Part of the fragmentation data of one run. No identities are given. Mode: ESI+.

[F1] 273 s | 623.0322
Very strong (above 50% of base peak):
540.0037, 623.0313
Strong (20-50%):
393.9635, 475.9895, 477.9852, 558.0143
Medium (5-20%):
413.9703, 415.9668, 455.9815, 621.4153

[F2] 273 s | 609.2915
Very strong (above 50% of base peak):
195.0691, 607.4007
Strong (20-50%):
119.0594, 135.0555
Medium (5-20%):
120.0614, 138.0415, 196.0715, 607.3485
Weak (below 5%):
351.1759, 437.1924

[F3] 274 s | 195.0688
Very strong (above 50% of base peak):
138.0417
Strong (20-50%):
110.0433, 195.0683
Medium (5-20%):
83.0291, 109.0118, 123.0166
Weak (below 5%):
69.0110, 70.0318, 139.0444, 154.0514

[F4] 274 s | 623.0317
Very strong (above 50% of base peak):
540.0045, 623.0320
Strong (20-50%):
393.9635, 455.9825, 475.9901, 477.9853, 558.0148
Medium (5-20%):
331.9438, 413.9715, 415.9663

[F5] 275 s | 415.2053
Very strong (above 50% of base peak):
119.0588
Medium (5-20%):
91.0240, 107.0579, 110.0431, 120.0626, 135.0549, 413.2838
Weak (below 5%):
129.0769, 155.0581, 409.1550

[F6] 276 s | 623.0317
Very strong (above 50% of base peak):
540.0040, 623.0316
Strong (20-50%):
393.9640, 455.9818, 475.9893, 477.9854, 558.0148
Medium (5-20%):
331.9435, 413.9715, 415.9667

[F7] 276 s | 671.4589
Very strong (above 50% of base peak):
131.0449
Strong (20-50%):
103.0468, 117.0643
Medium (5-20%):
132.0495, 175.1128, 233.1597, 668.0617, 668.3951, 669.3502, 669.8501

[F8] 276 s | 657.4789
Very strong (above 50% of base peak):
117.0643
Strong (20-50%):
175.1123
Medium (5-20%):
89.0290, 99.0513, 118.0673, 133.0607, 233.1602, 654.3292, 654.8334, 655.3584

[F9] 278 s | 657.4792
Very strong (above 50% of base peak):
117.0645, 175.1128
Strong (20-50%):
655.3701
Medium (5-20%):
99.0517, 115.0490, 118.0677, 133.0618, 176.1147, 233.1573, 655.8761

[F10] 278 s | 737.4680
Very strong (above 50% of base peak):
737.4681
Weak (below 5%):
133.0616, 665.4457, 679.4603, 680.4642

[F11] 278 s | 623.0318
Very strong (above 50% of base peak):
540.0034, 623.0319
Strong (20-50%):
393.9634, 455.9824, 475.9896, 477.9850, 558.0150
Medium (5-20%):
331.9453, 413.9719, 415.9661

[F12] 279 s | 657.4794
Very strong (above 50% of base peak):
117.0645, 175.1121, 655.3641
Strong (20-50%):
133.0610, 233.1572
Medium (5-20%):
89.0285, 115.0492, 157.0998, 654.3363, 654.8356

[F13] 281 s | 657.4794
Very strong (above 50% of base peak):
117.0641, 654.3420, 654.8441, 655.3612
Strong (20-50%):
175.1116
Medium (5-20%):
99.0512, 115.0492, 157.0980, 177.0908, 655.8511

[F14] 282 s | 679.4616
Very strong (above 50% of base peak):
679.4614
Strong (20-50%):
677.4429
Weak (below 5%):
133.0608, 676.3568, 676.8599

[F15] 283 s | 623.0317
Very strong (above 50% of base peak):
540.0034, 623.0311
Strong (20-50%):
393.9632, 475.9895, 477.9839, 558.0140
Medium (5-20%):
331.9431, 413.9714, 415.9659, 455.9825

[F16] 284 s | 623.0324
Very strong (above 50% of base peak):
540.0034, 623.0312
Strong (20-50%):
393.9637, 475.9895, 477.9855, 558.0137
Medium (5-20%):
331.9437, 413.9713, 455.9826, 621.4168

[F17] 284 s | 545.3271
Very strong (above 50% of base peak):
545.3279
Strong (20-50%):
487.3207
Medium (5-20%):
488.3233, 512.3017
Weak (below 5%):
331.1642, 389.2114, 503.2821, 512.8068, 542.3268, 542.8307

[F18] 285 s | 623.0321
Very strong (above 50% of base peak):
540.0042, 623.0314
Strong (20-50%):
393.9633, 455.9828, 475.9900, 477.9848, 558.0145, 621.4175
Medium (5-20%):
413.9715, 415.9663

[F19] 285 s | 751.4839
Very strong (above 50% of base peak):
751.4838
Medium (5-20%):
679.4621
Weak (below 5%):
131.0455, 680.4674, 681.4663, 749.3987, 749.4990, 749.8984

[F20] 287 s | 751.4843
Very strong (above 50% of base peak):
751.4844
Medium (5-20%):
679.4614
Weak (below 5%):
680.4638, 681.4684, 749.3955, 749.9013

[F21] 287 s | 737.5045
Very strong (above 50% of base peak):
737.5042
Weak (below 5%):
735.4483, 735.9102

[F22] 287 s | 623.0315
Very strong (above 50% of base peak):
540.0038, 623.0315
Strong (20-50%):
393.9629, 475.9899, 477.9843, 558.0155
Medium (5-20%):
413.9695, 415.9678, 455.9824, 621.4178

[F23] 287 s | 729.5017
Very strong (above 50% of base peak):
131.0452
Strong (20-50%):
117.0641
Medium (5-20%):
103.0464, 132.0486, 175.1120, 727.3906, 727.8896
Weak (below 5%):
99.0509, 189.0931, 233.1588

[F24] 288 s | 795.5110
Very strong (above 50% of base peak):
795.5112
Weak (below 5%):
737.5018, 738.5142, 793.4351, 793.9300

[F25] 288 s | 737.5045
Very strong (above 50% of base peak):
737.5043

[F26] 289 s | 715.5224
Very strong (above 50% of base peak):
117.0640
Strong (20-50%):
175.1117, 713.4040
Medium (5-20%):
99.0509, 115.0481, 118.0678, 233.1583, 712.3720, 712.8778, 713.9026

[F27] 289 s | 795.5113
Very strong (above 50% of base peak):
795.5112
Weak (below 5%):
737.5061, 738.5129, 793.4312, 793.9290

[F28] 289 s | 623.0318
Very strong (above 50% of base peak):
540.0037, 623.0320
Strong (20-50%):
393.9643, 475.9893, 477.9852, 558.0155
Medium (5-20%):
331.9446, 413.9701, 415.9680, 455.9825

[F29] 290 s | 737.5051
Very strong (above 50% of base peak):
737.5043
Weak (below 5%):
735.4529

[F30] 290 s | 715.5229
Very strong (above 50% of base peak):
117.0643
Strong (20-50%):
175.1114, 713.4038
Medium (5-20%):
59.0157, 99.0510, 115.0485, 157.0995, 233.1596, 712.3684, 712.8750

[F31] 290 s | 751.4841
Very strong (above 50% of base peak):
751.4840
Medium (5-20%):
679.4619, 749.4666
Weak (below 5%):
677.4420, 680.4646, 681.4728, 748.3988, 748.9056, 749.9088

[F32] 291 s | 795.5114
Very strong (above 50% of base peak):
795.5110
Weak (below 5%):
737.5048, 738.5080, 792.4216, 792.9308, 793.4353, 793.4958, 793.9361

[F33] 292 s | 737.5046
Very strong (above 50% of base peak):
737.5043
Medium (5-20%):
735.4550

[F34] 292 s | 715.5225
Very strong (above 50% of base peak):
117.0641, 713.4033
Strong (20-50%):
115.0489, 157.1013, 175.1117, 233.1601, 712.3783
Medium (5-20%):
99.0514, 133.0611, 177.0903

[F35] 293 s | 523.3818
Very strong (above 50% of base peak):
115.0482, 157.0997
Strong (20-50%):
99.0519, 117.0646, 195.0685
Medium (5-20%):
79.0216, 81.0370, 158.1051, 371.1576, 490.3014

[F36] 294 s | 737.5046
Very strong (above 50% of base peak):
737.5041
Medium (5-20%):
735.4839
Weak (below 5%):
734.3829, 734.8920, 735.9064

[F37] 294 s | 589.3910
Very strong (above 50% of base peak):
589.3896
Medium (5-20%):
586.3693
Weak (below 5%):
131.0454, 547.3431, 552.3160, 556.3501, 567.3428, 568.3494, 585.8710, 586.8784

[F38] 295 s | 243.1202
Very strong (above 50% of base peak):
98.9466
Strong (20-50%):
116.9583, 134.9709
Medium (5-20%):
120.0545, 124.0610, 152.9844, 154.0529, 172.0881, 198.0992, 241.1561

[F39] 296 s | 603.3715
Very strong (above 50% of base peak):
603.3699
Strong (20-50%):
600.3740
Medium (5-20%):
545.3647, 546.3655, 600.8759, 601.3795
Weak (below 5%):
133.0605, 563.3569, 563.8513, 599.8542

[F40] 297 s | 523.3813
Very strong (above 50% of base peak):
157.1001, 520.3278
Strong (20-50%):
99.0522, 115.0490, 116.0517, 195.0699, 519.8318, 520.8319
Medium (5-20%):
138.0311, 486.7697

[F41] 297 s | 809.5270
Very strong (above 50% of base peak):
809.5267
Medium (5-20%):
737.5050
Weak (below 5%):
131.0468, 738.5085, 739.5153, 807.9482

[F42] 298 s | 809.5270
Very strong (above 50% of base peak):
809.5265
Medium (5-20%):
737.5042
Weak (below 5%):
738.5071, 739.5131

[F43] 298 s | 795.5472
Very strong (above 50% of base peak):
795.5474
Weak (below 5%):
793.4915

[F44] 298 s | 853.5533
Very strong (above 50% of base peak):
853.5533
Weak (below 5%):
117.0280, 795.5475, 796.5445, 851.4818

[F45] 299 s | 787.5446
Very strong (above 50% of base peak):
131.0450
Strong (20-50%):
117.0649, 175.1115
Medium (5-20%):
103.0469, 132.0488, 189.0930, 233.1598, 785.4348, 785.9323
Weak (below 5%):
115.0495

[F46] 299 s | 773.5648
Very strong (above 50% of base peak):
117.0644, 175.1125
Strong (20-50%):
233.1579, 771.4464
Medium (5-20%):
99.0515, 115.0485, 118.0668, 157.0999, 770.4125, 771.9387

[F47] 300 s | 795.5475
Very strong (above 50% of base peak):
795.5471
Weak (below 5%):
793.4969

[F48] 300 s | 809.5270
Very strong (above 50% of base peak):
809.5268
Medium (5-20%):
737.5043
Weak (below 5%):
131.0457, 738.5094, 739.5159, 807.4394, 807.5098, 807.9384

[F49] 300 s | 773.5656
Very strong (above 50% of base peak):
117.0642, 175.1120
Strong (20-50%):
771.4455
Medium (5-20%):
99.0512, 115.0481, 118.0695, 157.0995, 176.1180, 233.1596, 771.9455

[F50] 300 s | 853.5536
Very strong (above 50% of base peak):
853.5534
Weak (below 5%):
795.5457, 796.5440, 851.4600, 851.5347, 851.9612

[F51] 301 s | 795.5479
Very strong (above 50% of base peak):
795.5474
Weak (below 5%):
793.4962

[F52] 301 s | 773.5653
Very strong (above 50% of base peak):
117.0646, 175.1121, 771.4474
Strong (20-50%):
233.1585, 771.9434
Medium (5-20%):
99.0508, 115.0484, 118.0681, 157.0995, 770.4652

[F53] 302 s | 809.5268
Very strong (above 50% of base peak):
809.5261
Strong (20-50%):
807.5118
Medium (5-20%):
737.5079
Weak (below 5%):
727.4193, 735.4880, 736.4918, 738.5062, 739.5106, 807.4378, 807.9508

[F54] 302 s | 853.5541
Very strong (above 50% of base peak):
853.5530
Medium (5-20%):
795.5450, 851.5361
Weak (below 5%):
133.0616, 796.5489, 850.4822, 850.5723, 850.9740, 851.4766, 851.9774

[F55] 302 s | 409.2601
Very strong (above 50% of base peak):
409.2612
Medium (5-20%):
203.0930, 345.1261, 345.1883, 406.2470, 406.7533, 407.2587
Weak (below 5%):
120.0529, 327.1761, 407.1917

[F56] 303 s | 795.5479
Very strong (above 50% of base peak):
795.5476
Weak (below 5%):
793.4969

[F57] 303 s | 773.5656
Very strong (above 50% of base peak):
117.0644, 771.4462
Strong (20-50%):
175.1109, 771.9428
Medium (5-20%):
99.0505, 115.0486, 157.1013, 233.1582, 770.4290, 770.9172

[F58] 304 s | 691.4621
Very strong (above 50% of base peak):
691.4609
Medium (5-20%):
687.9244
Weak (below 5%):
117.0637, 133.0612, 658.4085, 658.9110, 688.4268, 688.9249, 689.3734, 689.8672

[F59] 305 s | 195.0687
Very strong (above 50% of base peak):
138.0416
Strong (20-50%):
110.0435, 195.0676
Medium (5-20%):
83.0286, 123.0170
Weak (below 5%):
109.0127, 111.0277, 139.0445

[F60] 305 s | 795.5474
Very strong (above 50% of base peak):
795.5472
Medium (5-20%):
793.5293
Weak (below 5%):
792.4357, 792.9384, 793.9436

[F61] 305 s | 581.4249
Very strong (above 50% of base peak):
157.1003
Strong (20-50%):
99.0517, 115.0487, 548.3414, 578.3934
Medium (5-20%):
97.0357, 117.0645, 158.1021, 548.8372, 577.8527

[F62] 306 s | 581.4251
Very strong (above 50% of base peak):
99.0512, 115.0493, 157.0999
Strong (20-50%):
548.3472, 578.3602
Medium (5-20%):
81.0379, 117.0650, 158.1029, 548.8426, 577.8547

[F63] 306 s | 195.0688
Very strong (above 50% of base peak):
138.0418
Strong (20-50%):
110.0439, 195.0689
Medium (5-20%):
83.0285, 123.0168
Weak (below 5%):
70.0322, 98.0300, 109.0115, 139.0430, 154.0511

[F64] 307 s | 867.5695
Very strong (above 50% of base peak):
867.5692
Weak (below 5%):
131.0441, 795.5499, 796.5512

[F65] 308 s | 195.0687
Very strong (above 50% of base peak):
138.0416
Strong (20-50%):
110.0434, 195.0683
Medium (5-20%):
83.0287, 109.0117, 123.0167, 139.0434
Weak (below 5%):
154.0504

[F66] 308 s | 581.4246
Very strong (above 50% of base peak):
115.0479, 157.0992
Strong (20-50%):
99.0512, 548.3525, 578.3544
Medium (5-20%):
117.0648, 195.0690, 541.3502, 558.0238, 577.8586

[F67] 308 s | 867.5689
Very strong (above 50% of base peak):
867.5699
Weak (below 5%):
795.5480, 796.5471, 865.5515

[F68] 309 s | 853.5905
Very strong (above 50% of base peak):
853.5898
Weak (below 5%):
851.5401

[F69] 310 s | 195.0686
Very strong (above 50% of base peak):
138.0419
Strong (20-50%):
110.0438, 195.0681
Medium (5-20%):
83.0296, 123.0161
Weak (below 5%):
98.0305, 109.0123, 139.0455

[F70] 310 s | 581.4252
Very strong (above 50% of base peak):
89.0295, 99.0521, 133.0609, 157.0996, 177.0927
Strong (20-50%):
102.0386, 115.0486, 144.0530, 548.3481, 578.3665

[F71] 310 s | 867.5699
Very strong (above 50% of base peak):
867.5698
Weak (below 5%):
131.0440, 795.5469, 796.5504, 865.4733, 865.5539, 865.9794

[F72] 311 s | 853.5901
Very strong (above 50% of base peak):
853.5895
Weak (below 5%):
851.5375

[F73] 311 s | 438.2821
Very strong (above 50% of base peak):
438.2814
Weak (below 5%):
347.1696, 435.2707, 435.7700, 436.2726

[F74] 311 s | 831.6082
Very strong (above 50% of base peak):
117.0642, 175.1122
Strong (20-50%):
829.4908
Medium (5-20%):
99.0516, 115.0485, 118.0677, 133.0620, 157.0989, 233.1588, 829.9744

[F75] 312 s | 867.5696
Very strong (above 50% of base peak):
867.5688
Strong (20-50%):
865.5544
Weak (below 5%):
131.0457, 793.5321, 795.5472, 796.5462, 863.5739, 864.5402, 864.5850, 865.9874

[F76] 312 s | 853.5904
Very strong (above 50% of base peak):
853.5899
Weak (below 5%):
851.5376

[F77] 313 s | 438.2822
Very strong (above 50% of base peak):
438.2813
Weak (below 5%):
203.0934, 269.0249, 371.2292, 435.2744, 435.7723

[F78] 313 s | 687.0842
Very strong (above 50% of base peak):
687.0822
Medium (5-20%):
89.0290, 133.0607, 144.0529, 166.0679, 177.0918, 643.0537, 657.3959, 657.7294
Weak (below 5%):
658.0652

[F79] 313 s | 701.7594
Very strong (above 50% of base peak):
701.7574
Medium (5-20%):
133.0615, 144.0529, 166.0688, 177.0915, 657.3951, 657.7324, 672.0723, 672.4080, 672.7369

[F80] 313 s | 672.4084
Very strong (above 50% of base peak):
672.4077
Medium (5-20%):
133.0610, 177.0909, 642.7219, 643.0562
Weak (below 5%):
89.0295, 144.0534, 166.0684, 628.3759, 643.3909

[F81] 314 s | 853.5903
Very strong (above 50% of base peak):
853.5899
Weak (below 5%):
851.5438

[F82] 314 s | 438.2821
Very strong (above 50% of base peak):
438.2814
Weak (below 5%):
110.0442, 203.0928, 229.1403, 245.0652, 328.1903, 435.7735

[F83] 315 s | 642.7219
Very strong (above 50% of base peak):
642.7214
Medium (5-20%):
89.0287, 133.0610, 144.0528, 157.1001, 177.0914, 613.3691, 613.7053, 639.3782, 639.8796

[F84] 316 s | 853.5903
Very strong (above 50% of base peak):
853.5886
Medium (5-20%):
851.5717
Weak (below 5%):
851.9901

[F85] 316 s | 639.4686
Very strong (above 50% of base peak):
157.0993, 636.4025
Strong (20-50%):
99.0516, 115.0480, 133.0600, 613.3703, 635.8963, 636.9065
Medium (5-20%):
89.0297, 637.4092

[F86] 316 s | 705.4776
Very strong (above 50% of base peak):
705.4767
Medium (5-20%):
701.7562, 701.9381, 702.0895, 702.4343
Weak (below 5%):
89.0291, 133.0604, 702.7596, 702.9434, 703.3771

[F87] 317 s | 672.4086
Very strong (above 50% of base peak):
672.4073
Medium (5-20%):
89.0291, 133.0602, 144.0531, 166.0671, 177.0918, 635.4030, 642.7148, 643.0530, 643.3950

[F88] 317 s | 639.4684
Very strong (above 50% of base peak):
157.0995, 636.4009
Strong (20-50%):
99.0509, 115.0486, 635.9003, 636.9023
Medium (5-20%):
89.0294, 158.1037, 177.0924, 613.3758

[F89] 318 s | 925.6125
Very strong (above 50% of base peak):
925.6119
Weak (below 5%):
131.0451, 853.5917, 854.5950, 855.5980, 923.6030

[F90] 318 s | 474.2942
Very strong (above 50% of base peak):
474.2943
Strong (20-50%):
438.2805
Medium (5-20%):
195.0695, 438.7834, 439.2831
Weak (below 5%):
117.0275, 131.0448, 251.0322, 307.0994, 363.1584

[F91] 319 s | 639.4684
Very strong (above 50% of base peak):
157.0993
Strong (20-50%):
99.0516, 115.0484, 133.0607, 158.1022, 606.3754, 623.6172, 635.9022, 636.4001, 636.9025

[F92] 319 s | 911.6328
Very strong (above 50% of base peak):
911.6321
Weak (below 5%):
909.5790

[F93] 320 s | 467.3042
Very strong (above 50% of base peak):
467.3036
Weak (below 5%):
117.0637

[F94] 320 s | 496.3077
Very strong (above 50% of base peak):
496.3071
Medium (5-20%):
467.3032
Weak (below 5%):
117.0276, 129.0809, 133.0587, 195.0678, 371.2054, 459.8008, 467.8035, 468.3010

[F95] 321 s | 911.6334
Very strong (above 50% of base peak):
911.6322
Weak (below 5%):
909.5792

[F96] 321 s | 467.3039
Very strong (above 50% of base peak):
467.3035
Weak (below 5%):
117.0648

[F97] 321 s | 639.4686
Very strong (above 50% of base peak):
89.0293, 157.0992, 606.3734, 635.8995, 636.3998
Strong (20-50%):
99.0509, 115.0476, 133.0612, 606.8876, 636.9019

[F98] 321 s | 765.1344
Very strong (above 50% of base peak):
765.1323
Medium (5-20%):
133.0611, 144.0530, 166.0685, 177.0915, 720.7742, 721.1036, 735.4454, 735.7794, 763.5181

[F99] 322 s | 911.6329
Very strong (above 50% of base peak):
911.6321
Weak (below 5%):
909.5802

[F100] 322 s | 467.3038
Very strong (above 50% of base peak):
467.3036
Weak (below 5%):
466.2784, 466.7756

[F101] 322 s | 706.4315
Very strong (above 50% of base peak):
706.4297
Medium (5-20%):
133.0610, 144.0529, 177.0921, 676.7444, 677.0782
Weak (below 5%):
166.0679, 662.0675, 662.4020, 677.4135

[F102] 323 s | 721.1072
Very strong (above 50% of base peak):
721.1057
Medium (5-20%):
133.0604, 177.0914, 676.7433, 677.0784, 677.4134, 691.4210, 691.7545, 692.0875, 719.4923

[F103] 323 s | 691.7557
Very strong (above 50% of base peak):
691.7545
Medium (5-20%):
133.0613, 177.0917, 662.0673, 662.4044
Weak (below 5%):
89.0290, 647.3919, 647.7274, 662.7370, 689.3941

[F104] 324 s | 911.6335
Very strong (above 50% of base peak):
911.6328
Weak (below 5%):
133.0605, 909.5913

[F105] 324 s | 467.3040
Very strong (above 50% of base peak):
467.3034
Weak (below 5%):
464.2948

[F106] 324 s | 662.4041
Very strong (above 50% of base peak):
662.4030
Strong (20-50%):
659.4352
Medium (5-20%):
133.0611, 177.0916, 632.7159, 633.0518, 660.4356
Weak (below 5%):
89.0296, 166.0683, 618.0378

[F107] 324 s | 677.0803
Very strong (above 50% of base peak):
677.0784
Medium (5-20%):
133.0609, 177.0918, 632.7164, 633.0525, 647.3924, 647.7286, 648.0612
Weak (below 5%):
89.0289, 144.0531

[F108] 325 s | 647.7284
Very strong (above 50% of base peak):
647.7274
Medium (5-20%):
133.0607, 177.0923, 618.0413, 618.3753, 645.3718
Weak (below 5%):
89.0292, 144.0530, 166.0687, 603.7028

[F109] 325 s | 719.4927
Very strong (above 50% of base peak):
719.4933
Weak (below 5%):
676.7443, 677.0756, 677.4415, 691.7546, 715.9390, 716.4566, 716.9628, 717.4639, 717.9658

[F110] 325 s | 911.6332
Very strong (above 50% of base peak):
911.6324
Medium (5-20%):
909.6143
Weak (below 5%):
133.0609

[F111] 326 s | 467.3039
Very strong (above 50% of base peak):
467.3038
Weak (below 5%):
210.2034, 389.2450, 464.2975, 465.2786

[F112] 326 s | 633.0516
Very strong (above 50% of base peak):
633.0513
Medium (5-20%):
133.0611, 144.0526, 166.0673, 177.0922, 603.3669
Weak (below 5%):
89.0296, 603.7031, 629.4080, 630.7056

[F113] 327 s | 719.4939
Very strong (above 50% of base peak):
719.4935
Weak (below 5%):
677.4451, 716.4584, 716.9611

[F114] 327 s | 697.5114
Very strong (above 50% of base peak):
157.0992, 694.4471, 694.9471
Strong (20-50%):
99.0519, 115.0481, 676.7400, 693.9227, 695.4510
Medium (5-20%):
677.0743, 695.9468

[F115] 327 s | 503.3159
Very strong (above 50% of base peak):
503.3150
Strong (20-50%):
467.3038, 467.8053
Medium (5-20%):
468.3069
Weak (below 5%):
117.0285, 117.0650, 123.0912, 131.0452, 466.2988, 468.8123

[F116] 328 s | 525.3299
Very strong (above 50% of base peak):
525.3292
Medium (5-20%):
496.3256
Weak (below 5%):
89.0286, 117.0283, 124.0542, 133.0597, 177.0927, 429.2454, 489.3160, 496.8306

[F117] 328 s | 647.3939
Very strong (above 50% of base peak):
647.3920
Medium (5-20%):
89.0293, 133.0612, 177.0918, 618.0410, 618.3741, 645.3637
Weak (below 5%):
166.0689, 188.0840, 643.9164

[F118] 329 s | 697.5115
Very strong (above 50% of base peak):
157.0999
Strong (20-50%):
99.0512, 115.0485, 694.4462, 694.9500, 695.4397, 695.9410
Medium (5-20%):
117.0634, 158.1026, 693.9222

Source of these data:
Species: Paenibacillus
Instrument: impact HD
Medium: Nutrient Broth
Material: bacterial culture extract
Treatment: no additive
Time: 48 h
Title: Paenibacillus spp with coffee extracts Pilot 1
